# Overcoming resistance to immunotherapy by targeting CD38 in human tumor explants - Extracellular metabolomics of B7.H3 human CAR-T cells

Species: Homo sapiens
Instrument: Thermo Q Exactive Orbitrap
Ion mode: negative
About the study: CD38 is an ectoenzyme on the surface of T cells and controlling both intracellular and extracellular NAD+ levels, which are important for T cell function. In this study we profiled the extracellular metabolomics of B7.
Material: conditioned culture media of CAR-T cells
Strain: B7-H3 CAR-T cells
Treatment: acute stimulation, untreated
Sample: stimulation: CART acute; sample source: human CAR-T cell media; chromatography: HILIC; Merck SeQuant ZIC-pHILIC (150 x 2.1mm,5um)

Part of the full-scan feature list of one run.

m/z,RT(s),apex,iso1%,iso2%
177.078,74,2.9e5,-,-
121.052,80,6.3e5,-,-
132.056,80,6.0e5,-,-
175.062,80,3.3e5,-,-
137.940,85,1.3e6,-,-
166.054,91,2.2e6,-,-
334.896,91,3.1e5,-,-
294.903,91,2.9e5,-,-
148.051,95,3.1e6,-,-
133.052,95,2.7e6,-,-
171.067,95,2.7e6,-,-
118.041,95,2.5e6,-,-
134.036,95,2.4e6,-,-
136.051,95,2.3e6,-,-
175.062,95,2.3e6,-,-
157.052,95,2.2e6,-,-
154.947,95,2.0e6,-,-
159.067,95,1.8e6,-,-
147.067,95,1.5e6,-,-
202.073,95,1.5e6,-,-
189.078,95,1.5e6,-,-
130.041,95,1.5e6,-,-
187.062,95,1.4e6,-,-
108.020,95,1.4e6,-,-
119.025,95,1.4e6,-,-
186.078,95,1.4e6,-,-
161.047,95,1.3e6,-,-
162.067,95,1.2e6,-,-
292.891,95,1.2e6,-,-
150.067,95,1.2e6,-,-
149.047,95,1.2e6,-,-
177.078,95,1.2e6,-,-
160.051,95,1.2e6,-,-
310.902,95,1.2e6,-,-
120.056,95,1.2e6,-,-
198.078,95,1.1e6,-,-
173.046,95,1.1e6,-,-
137.035,95,1.0e6,-,-
146.036,95,1.0e6,-,-
121.040,95,1.0e6,-,-
172.063,95,1.0e6,-,-
216.089,95,9.8e5,-,-
164.046,95,9.8e5,-,-
194.939,95,9.8e5,-,-
214.073,95,9.3e5,-,-
124.051,95,8.9e5,-,-
179.057,95,8.9e5,-,-
150.031,95,8.6e5,-,-
201.078,95,8.4e5,-,-
191.057,95,8.4e5,-,-
105.046,95,8.3e5,-,-
144.056,95,8.1e5,-,-
166.062,95,8.0e5,-,-
228.089,95,8.0e5,-,-
125.035,95,7.9e5,-,-
111.020,95,7.9e5,-,-
135.067,95,7.9e5,-,-
173.083,95,7.7e5,-,-
190.073,95,7.7e5,-,-
178.062,95,7.5e5,-,-
133.040,95,7.5e5,-,-
123.056,95,7.1e5,-,-
176.046,95,7.0e5,-,-
184.062,95,7.0e5,-,-
98.025,95,7.0e5,-,-
117.020,95,7.0e5,-,-
188.057,95,6.9e5,-,-
193.073,95,6.9e5,-,-
205.073,95,6.9e5,-,-
138.067,95,6.9e5,-,-
152.046,95,6.9e5,-,-
123.020,95,6.7e5,-,-
120.020,95,6.6e5,-,-
200.094,95,6.6e5,-,-
147.031,95,6.6e5,-,-
116.025,95,6.5e5,-,-
159.031,95,6.5e5,-,-
110.036,95,6.4e5,-,-
196.062,95,6.4e5,-,-
210.078,95,6.3e5,-,-
225.089,95,6.3e5,-,-
146.072,95,6.2e5,-,-
160.063,95,6.2e5,-,-
185.083,95,6.2e5,-,-
173.957,95,6.1e5,-,-
199.062,95,6.0e5,-,-
204.089,95,6.0e5,-,-
158.047,95,5.9e5,-,-
255.099,95,5.9e5,-,-
183.067,95,5.8e5,-,-
177.041,95,5.8e5,-,-
217.073,95,5.8e5,-,-
139.051,95,5.6e5,-,-
229.084,95,5.6e5,-,-
138.031,95,5.6e5,-,-
108.056,95,5.6e5,-,-
203.093,95,5.5e5,-,-
230.104,95,5.5e5,-,-
158.036,95,5.5e5,-,-
243.099,95,5.4e5,-,-
151.051,95,5.3e5,-,-
218.068,95,5.3e5,-,-
226.073,95,5.3e5,-,-
191.093,95,5.3e5,-,-
151.062,95,5.2e5,-,-
200.057,95,5.2e5,-,-
211.073,95,5.1e5,-,-
135.056,95,5.0e5,-,-
135.031,95,4.9e5,-,-
113.035,95,4.9e5,-,-
135.020,95,4.9e5,-,-
162.031,95,4.8e5,-,-
174.954,95,4.8e5,-,-
182.047,95,4.7e5,-,-
213.089,95,4.6e5,-,-
212.094,95,4.5e5,-,-
237.089,95,4.5e5,-,-
176.057,95,4.4e5,-,-
91.030,95,4.4e5,-,-
190.062,95,4.3e5,-,-
242.104,95,4.2e5,-,-
127.051,95,4.2e5,-,-
136.015,95,4.2e5,-,-
161.083,95,4.1e5,-,-
148.062,95,4.1e5,-,-
185.047,95,4.1e5,-,-
207.088,95,4.1e5,-,-
169.052,95,4.0e5,-,-
154.062,95,4.0e5,-,-
273.111,95,3.9e5,-,-
165.078,95,3.8e5,-,-
93.009,95,3.8e5,-,-
155.036,95,3.7e5,-,-
240.089,95,3.6e5,-,-
99.020,95,3.6e5,-,-
172.051,95,3.6e5,-,-
153.030,95,3.6e5,-,-
97.040,95,3.5e5,-,-
164.083,95,3.4e5,-,-
199.073,95,3.4e5,-,-
82.041,95,3.3e5,-,-
167.057,95,3.3e5,-,-
119.036,95,3.2e5,-,-
176.083,95,3.2e5,-,-
112.040,95,3.2e5,-,-
144.020,95,3.2e5,-,-
282.110,95,3.1e5,-,-
216.052,95,3.1e5,-,-
162.078,95,3.1e5,-,-
137.047,95,3.1e5,-,-
213.078,95,3.1e5,-,-
239.105,95,3.1e5,-,-
212.057,95,3.0e5,-,-
141.067,95,3.0e5,-,-
223.073,95,2.9e5,-,-
112.015,95,2.9e5,-,-
110.024,95,2.8e5,-,-
287.142,96,2.1e6,22,-
655.422,96,4.4e5,39,-
697.293,97,4.7e5,37,-
489.277,97,3.8e5,35,-
272.118,98,2.1e6,28,-
485.281,98,4.2e5,39,-
258.121,98,4.0e5,-,-
274.124,99,2.1e6,24,-
280.134,99,1.7e6,-,-
465.289,99,9.9e5,26,-
547.260,99,6.5e5,-,-
467.304,99,4.4e5,36,-
569.244,99,4.0e5,-,-
311.295,99,3.6e5,-,-
421.226,101,1.5e6,22,-
499.148,101,6.3e5,29,-
451.273,101,5.8e5,-,-
279.163,101,4.7e5,-,-
337.184,101,3.0e5,-,-
239.148,101,3.0e5,-,-
266.118,102,1.2e6,35,-
282.251,102,6.7e5,-,-
313.078,102,6.4e5,-,-
134.894,102,5.9e5,-,-
309.173,102,4.2e5,-,-
351.161,102,4.0e5,-,-
409.166,102,3.0e5,-,-
763.563,102,2.9e5,60,-
323.168,103,1.2e6,17,37
281.124,103,1.1e6,49,-
485.133,103,1.0e6,27,12
183.011,103,9.2e5,-,-
225.132,103,8.3e5,30,-
388.155,103,5.2e5,-,-
671.143,103,5.0e5,-,-
280.116,103,4.1e5,-,-
411.093,103,3.6e5,-,-
820.572,103,3.4e5,-,-
265.147,104,2.5e6,11,6
435.957,104,1.1e6,-,-
279.232,104,9.8e5,24,-
283.110,104,9.1e5,20,-
301.216,104,4.9e5,-,-
